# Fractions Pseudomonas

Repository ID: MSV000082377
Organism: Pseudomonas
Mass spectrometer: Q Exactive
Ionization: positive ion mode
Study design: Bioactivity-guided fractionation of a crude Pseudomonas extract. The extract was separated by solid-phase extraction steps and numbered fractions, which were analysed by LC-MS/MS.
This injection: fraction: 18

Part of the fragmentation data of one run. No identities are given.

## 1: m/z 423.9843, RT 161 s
289.009[100.0]
293.003[7.7]
300.001[6.3]
301.008[4.3]
307.019[14.3]
320.999[15.1]
333.988[63.6]

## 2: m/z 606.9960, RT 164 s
168.009[20.3]
200.014[18.5]
229.016[47.0]
400.969[100.0]

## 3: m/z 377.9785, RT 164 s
289.009[100.0]
293.002[4.4]
301.008[4.6]
307.019[15.2]
320.998[12.3]
333.988[16.5]

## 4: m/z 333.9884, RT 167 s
146.060[4.8]
289.009[100.0]
294.940[4.9]
301.009[11.7]
307.020[19.8]
320.999[15.9]
333.988[45.9]

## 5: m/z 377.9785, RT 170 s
289.009[100.0]
300.000[4.5]
307.019[16.6]
320.999[12.7]
333.988[19.6]

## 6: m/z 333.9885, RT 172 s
289.008[100.0]
293.004[4.1]
294.943[7.4]
300.001[5.1]
301.009[6.6]
307.018[20.2]
320.999[6.6]
333.989[56.2]

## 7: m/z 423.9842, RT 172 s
289.009[100.0]
300.001[7.3]
307.017[12.0]
320.999[11.6]
333.988[56.0]

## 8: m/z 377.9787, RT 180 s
289.009[100.0]
293.005[5.4]
307.018[15.6]
320.998[15.4]
333.988[15.5]

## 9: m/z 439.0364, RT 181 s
120.044[3.0]
190.032[21.5]
268.023[4.0]
351.037[8.9]
365.001[4.5]
369.048[21.7]
383.011[5.0]
409.025[3.5]
421.025[49.6]
439.038[100.0]

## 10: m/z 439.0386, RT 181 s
120.044[6.8]
190.032[22.7]
268.021[5.0]
326.042[4.5]
351.037[6.7]
364.999[14.5]
369.049[22.1]
383.011[11.4]
391.017[4.2]
393.016[5.9]
409.024[5.1]
421.025[54.0]
421.080[2.5]
439.040[100.0]

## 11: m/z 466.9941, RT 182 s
78.010[2.6]
87.117[2.5]
120.044[23.5]
189.880[2.9]
265.989[12.1]
281.982[5.6]
291.967[27.8]
297.977[3.7]
309.977[24.5]
351.039[4.8]
364.999[53.1]
367.999[3.9]
383.010[53.3]
420.988[4.3]
425.291[3.0]
438.998[46.5]
466.993[100.0]

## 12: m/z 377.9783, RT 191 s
289.009[100.0]
307.019[16.1]
320.997[14.3]
333.988[18.8]

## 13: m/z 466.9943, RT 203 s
262.011[19.2]
278.005[31.7]
280.021[22.5]
306.000[100.0]
336.026[4.3]
365.000[12.1]
379.032[9.2]
383.008[15.9]
438.999[34.0]
466.995[76.3]

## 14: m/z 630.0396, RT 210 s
234.004[5.1]
277.988[8.4]
369.048[5.1]
376.999[4.5]
395.010[10.3]
425.020[4.3]
437.002[17.4]
462.981[5.6]
464.997[52.6]
566.023[6.2]
612.029[100.0]
630.039[7.2]

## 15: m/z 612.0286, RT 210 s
234.005[5.0]
277.987[11.6]
351.037[3.8]
369.049[5.8]
376.996[3.5]
379.015[4.1]
395.009[13.2]
425.019[3.7]
437.003[22.9]
462.982[6.2]
464.997[61.8]
566.021[7.8]
612.029[100.0]

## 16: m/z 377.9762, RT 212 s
289.009[100.0]
307.021[18.0]
320.998[18.0]
333.989[14.3]

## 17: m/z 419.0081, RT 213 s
289.009[100.0]
293.004[5.6]
300.000[5.3]
301.010[5.3]
307.020[15.2]
320.999[12.1]
333.988[49.5]

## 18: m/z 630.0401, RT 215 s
234.004[5.0]
277.988[7.7]
369.048[5.2]
395.010[9.0]
425.021[4.4]
437.002[18.4]
462.982[6.7]
464.997[53.7]
566.025[5.6]
612.029[100.0]
630.039[5.8]

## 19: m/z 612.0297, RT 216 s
234.004[6.9]
277.988[10.0]
351.035[3.9]
369.048[5.4]
377.001[5.7]
395.010[13.5]
425.019[3.9]
437.002[23.9]
446.984[2.4]
462.984[7.2]
464.997[59.5]
566.025[8.0]
612.029[100.0]

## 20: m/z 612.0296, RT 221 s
234.003[8.1]
277.988[10.1]
351.037[4.8]
369.048[9.2]
377.000[7.3]
379.015[4.8]
395.010[10.9]
425.017[2.5]
437.002[23.1]
446.987[4.4]
462.982[7.0]
464.997[62.1]
566.026[7.1]
612.029[100.0]

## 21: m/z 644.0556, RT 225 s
277.988[8.9]
395.010[8.1]
425.019[4.3]
437.003[15.6]
446.987[6.5]
462.982[6.5]
464.997[56.3]
479.013[4.2]
566.025[5.9]
612.029[100.0]
644.056[31.5]

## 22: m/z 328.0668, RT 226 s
95.068[3.1]
128.053[24.6]
129.056[16.2]
130.049[26.6]
131.052[14.5]
146.027[12.9]
147.030[4.3]
148.023[11.2]
149.026[7.2]
172.043[22.5]
173.047[20.2]
174.038[16.4]
175.041[18.3]
190.032[4.1]
191.036[20.2]
192.028[9.1]
193.031[19.9]
328.066[100.0]

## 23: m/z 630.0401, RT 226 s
234.004[4.7]
277.988[9.2]
369.047[5.1]
376.999[4.6]
395.010[11.0]
437.002[18.2]
462.981[5.7]
464.997[52.7]
566.023[5.9]
612.029[100.0]
630.039[6.5]

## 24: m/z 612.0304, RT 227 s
234.004[6.6]
277.988[10.9]
369.047[8.1]
377.000[6.8]
395.010[15.2]
437.002[22.3]
462.984[6.2]
464.997[62.8]
566.028[5.8]
612.029[100.0]

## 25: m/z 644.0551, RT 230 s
277.988[10.9]
395.010[13.7]
437.002[20.9]
464.997[65.9]
612.029[100.0]
644.056[29.2]

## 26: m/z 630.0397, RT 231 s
234.004[4.0]
277.988[8.6]
369.048[4.6]
379.014[4.0]
395.009[10.6]
425.018[4.5]
437.002[19.5]
462.980[7.9]
464.997[55.2]
566.025[5.9]
612.029[100.0]
630.040[7.5]

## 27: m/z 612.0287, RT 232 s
234.004[6.1]
277.988[11.7]
369.049[7.1]
377.001[7.3]
379.016[3.2]
395.010[12.8]
437.004[23.7]
462.981[5.8]
464.997[63.4]
566.020[3.1]
612.029[100.0]

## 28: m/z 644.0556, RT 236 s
234.004[5.6]
277.988[9.2]
369.048[5.1]
376.999[4.9]
379.015[4.1]
395.009[12.1]
425.020[4.5]
437.002[20.0]
462.981[6.6]
464.997[58.1]
566.023[6.1]
612.029[100.0]

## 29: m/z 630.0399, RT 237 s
234.004[4.9]
277.988[10.4]
369.049[5.4]
395.009[11.4]
425.021[4.6]
437.002[19.7]
462.980[5.7]
464.997[54.8]
566.022[6.9]
612.029[100.0]
630.039[4.7]

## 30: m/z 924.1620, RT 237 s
444.986[13.7]
634.010[44.3]
648.026[6.1]
666.037[100.0]

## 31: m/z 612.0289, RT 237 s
234.004[7.1]
277.988[6.2]
369.048[7.0]
377.000[6.3]
395.010[12.4]
425.023[3.1]
437.002[19.9]
462.983[7.8]
464.997[72.0]
566.026[9.3]
612.029[100.0]

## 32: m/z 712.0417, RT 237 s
123.937[5.4]
317.007[6.2]
395.849[7.0]
606.016[86.4]
634.011[100.0]
666.032[27.3]

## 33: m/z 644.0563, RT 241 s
234.003[5.6]
277.988[8.3]
369.048[5.8]
395.010[9.3]
437.002[19.5]
462.981[5.4]
464.997[53.7]
566.022[5.9]
612.029[100.0]

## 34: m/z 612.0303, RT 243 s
234.004[4.9]
277.988[6.8]
369.048[6.6]
395.010[16.8]
437.001[20.8]
445.518[3.8]
456.735[3.4]
464.997[53.8]
612.029[100.0]

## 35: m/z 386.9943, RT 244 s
181.101[5.7]
222.060[4.2]
287.980[4.5]
295.987[4.5]
298.995[20.4]
301.012[11.7]
301.941[19.5]
303.957[77.7]
313.977[6.3]
317.936[16.1]
324.994[11.3]
327.026[37.0]
343.005[100.0]
386.994[57.6]

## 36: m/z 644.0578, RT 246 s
234.004[5.5]
277.988[9.0]
369.046[5.7]
376.998[4.4]
395.009[12.0]
437.003[20.9]
462.982[6.9]
464.997[50.0]
566.023[5.4]
612.029[100.0]

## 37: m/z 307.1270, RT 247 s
92.092[2.3]
95.055[2.3]
180.234[2.7]
289.117[29.7]
307.127[100.0]

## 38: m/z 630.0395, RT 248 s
277.988[9.5]
395.010[13.5]
437.004[17.7]
464.997[56.2]
612.029[100.0]

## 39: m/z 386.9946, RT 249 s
285.963[4.6]
287.980[12.0]
298.996[20.5]
301.012[5.5]
301.941[11.8]
303.957[88.0]
309.017[4.3]
313.977[12.8]
317.936[19.2]
324.995[12.5]
327.027[28.9]
343.005[100.0]
386.995[65.0]

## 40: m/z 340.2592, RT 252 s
90.037[5.6]
177.054[4.8]
178.134[5.3]
179.070[4.0]
193.032[15.5]
211.042[40.3]
234.196[4.6]
239.073[100.0]
263.109[5.3]
276.206[56.2]
281.120[5.3]
308.232[76.6]
309.151[25.9]

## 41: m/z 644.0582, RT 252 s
234.005[4.6]
277.987[8.7]
369.050[5.9]
379.015[4.7]
395.007[8.5]
437.002[18.2]
462.983[7.7]
464.997[55.7]
566.025[5.9]
612.029[100.0]

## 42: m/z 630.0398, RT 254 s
234.004[7.0]
277.988[6.8]
376.997[5.2]
395.008[10.7]
437.000[20.5]
462.982[4.3]
464.997[52.8]
566.024[5.0]
612.029[100.0]
630.045[13.5]

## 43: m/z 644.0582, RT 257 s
234.004[7.1]
277.988[7.8]
369.048[7.5]
395.009[14.5]
437.003[19.5]
462.980[4.1]
464.997[63.1]
566.027[7.2]
612.029[100.0]

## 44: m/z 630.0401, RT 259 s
184.201[4.5]
277.986[5.6]
369.048[4.3]
395.010[15.6]
437.003[20.8]
464.997[50.1]
493.811[5.0]
555.877[4.4]
612.028[100.0]

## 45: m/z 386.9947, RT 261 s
285.964[5.5]
287.980[20.4]
298.996[21.9]
300.073[4.1]
301.011[8.0]
301.943[17.7]
303.957[93.2]
309.018[6.7]
311.962[6.5]
313.977[8.6]
317.935[8.1]
324.993[13.2]
327.026[34.0]
343.005[100.0]
386.993[66.1]

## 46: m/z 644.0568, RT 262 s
277.988[13.9]
395.011[10.9]
437.003[17.7]
462.979[4.0]
464.997[51.5]
566.024[4.0]
612.028[100.0]

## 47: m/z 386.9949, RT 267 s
287.981[19.7]
298.995[18.8]
301.012[8.2]
301.940[25.8]
303.957[93.7]
309.017[6.2]
311.963[5.7]
313.977[14.1]
317.935[8.8]
324.994[6.7]
327.026[38.2]
343.005[100.0]
369.210[17.3]
386.994[74.5]

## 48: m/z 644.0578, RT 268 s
277.987[4.4]
395.012[9.6]
437.003[12.1]
462.983[4.8]
464.997[48.5]
612.029[100.0]

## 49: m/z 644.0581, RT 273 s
234.005[5.3]
277.989[7.8]
369.047[4.4]
395.012[8.3]
437.001[19.9]
462.982[5.7]
464.996[64.6]
476.566[4.4]
612.029[100.0]

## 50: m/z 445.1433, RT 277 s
137.005[1.5]
158.922[1.8]
208.043[2.7]
222.100[1.9]
250.005[2.1]
255.069[3.3]
256.077[2.5]
263.013[14.6]
276.021[2.4]
291.045[12.1]
409.168[17.4]
445.143[100.0]

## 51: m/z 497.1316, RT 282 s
203.107[4.2]
265.011[9.2]
273.184[4.6]
381.011[4.0]
394.018[5.0]
396.035[30.5]
408.035[100.0]
409.040[4.7]
410.054[4.1]
418.054[4.3]
427.050[4.1]
432.071[4.9]
449.110[44.7]
479.121[22.2]

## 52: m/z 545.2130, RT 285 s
161.071[6.5]
173.071[57.5]
174.079[7.0]
199.086[13.9]
200.094[27.7]
205.043[5.1]
244.084[50.2]
265.066[8.0]
266.133[22.1]
277.063[47.6]
278.071[5.2]
281.156[12.5]
309.035[100.0]
545.213[26.0]

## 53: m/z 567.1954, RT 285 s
221.068[8.1]
223.084[9.9]
243.075[15.2]
253.060[12.8]
254.066[8.3]
265.058[22.3]
266.066[30.3]
266.134[11.2]
299.046[30.1]
463.201[22.2]
489.220[17.9]
533.207[100.0]
567.196[58.3]

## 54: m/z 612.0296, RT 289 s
234.004[6.1]
277.988[15.0]
328.999[5.5]
347.976[15.3]
369.048[11.2]
376.999[5.8]
379.014[4.9]
391.015[14.4]
395.009[16.0]
403.015[5.9]
409.027[5.3]
437.002[28.5]
449.002[67.9]
462.980[6.3]
464.997[70.1]
467.013[20.6]
566.026[6.9]
612.029[100.0]

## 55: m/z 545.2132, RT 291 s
161.071[5.6]
173.071[54.2]
174.079[5.8]
199.087[16.3]
200.094[25.4]
244.084[48.0]
265.067[9.9]
266.133[20.5]
277.064[53.9]
281.156[12.6]
309.036[100.0]
545.214[27.5]

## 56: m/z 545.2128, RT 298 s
173.071[49.3]
174.079[4.6]
200.094[20.7]
244.084[39.5]
263.014[12.5]
265.063[4.2]
266.133[23.4]
277.064[44.8]
280.970[12.1]
281.156[6.3]
282.965[4.4]
309.036[100.0]
317.041[24.6]
347.108[4.7]
410.147[6.2]
501.206[32.1]
545.212[40.6]

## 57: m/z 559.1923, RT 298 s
112.021[53.9]
158.027[100.0]
173.071[11.9]
277.064[8.9]
559.192[60.0]

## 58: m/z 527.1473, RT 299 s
167.085[8.9]
171.080[4.6]
209.096[4.0]
227.107[12.8]
248.998[8.6]
250.006[21.6]
251.013[4.2]
276.993[25.3]
379.040[5.2]
393.055[6.1]
445.083[9.7]
463.098[21.0]
495.123[100.0]
527.149[46.2]

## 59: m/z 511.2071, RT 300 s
135.044[9.5]
173.096[5.5]
177.091[23.5]
217.043[100.0]
219.138[4.0]
233.074[4.1]
250.005[5.9]
251.030[4.3]
261.184[40.3]
279.141[41.7]
344.167[5.0]
480.165[32.0]
511.207[57.5]

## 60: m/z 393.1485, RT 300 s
250.005[13.9]
263.013[8.0]
375.139[100.0]
393.149[74.8]
